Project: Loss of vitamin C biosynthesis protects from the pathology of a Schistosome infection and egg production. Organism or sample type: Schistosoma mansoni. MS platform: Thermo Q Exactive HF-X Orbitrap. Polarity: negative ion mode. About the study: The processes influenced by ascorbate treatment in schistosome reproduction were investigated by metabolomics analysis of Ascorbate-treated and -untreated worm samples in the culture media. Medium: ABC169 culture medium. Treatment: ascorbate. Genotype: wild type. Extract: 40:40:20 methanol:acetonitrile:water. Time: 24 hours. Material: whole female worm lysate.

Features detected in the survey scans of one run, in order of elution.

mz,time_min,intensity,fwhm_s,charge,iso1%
181.054,2.79,3.6e5,5,-,-
118.059,2.79,2.7e5,35,-,-
584.357,2.79,2.1e5,6,-,-
77.828,2.79,1.5e5,17,-,-
834.530,2.81,2.0e6,8,1,82
822.567,2.81,1.0e6,7,-,-
203.093,2.81,9.1e5,8,-,-
275.104,2.81,8.3e5,8,-,-
647.321,2.81,8.1e5,5,1,30
243.078,2.81,7.6e5,5,-,-
794.535,2.81,7.2e5,5,1,63
438.299,2.81,6.6e5,3,-,-
166.023,2.81,6.3e5,20,-,-
206.082,2.81,6.1e5,6,-,-
125.035,2.81,6.0e5,6,-,-
742.467,2.81,5.5e5,7,1,31
362.102,2.81,4.6e5,6,-,-
620.293,2.81,4.5e5,9,-,-
556.326,2.81,4.4e5,5,-,-
175.061,2.81,3.7e5,8,-,-
821.554,2.81,3.6e5,8,-,-
78.959,2.81,3.2e5,3,-,-
819.539,2.81,3.0e5,3,-,-
437.268,2.81,2.8e5,8,-,-
808.514,2.81,2.4e5,8,-,-
798.566,2.81,2.3e5,7,-,-
645.305,2.81,2.0e5,6,-,-
572.300,2.87,2.8e5,6,-,-
122.024,2.87,2.6e5,22,-,-
866.593,2.89,2.7e5,11,-,-
164.072,2.89,2.3e5,51,-,-
136.948,2.89,1.7e5,33,-,-
94.997,2.89,1.6e5,30,-,-
156.067,2.89,1.5e5,15,-,-
180.016,2.89,8.8e4,14,-,-
179.093,2.91,4.8e5,15,-,-
114.020,2.91,2.5e5,15,-,-
187.061,2.91,1.8e5,15,-,-
351.221,2.91,1.6e5,30,-,-
87.030,2.91,1.5e5,24,-,-
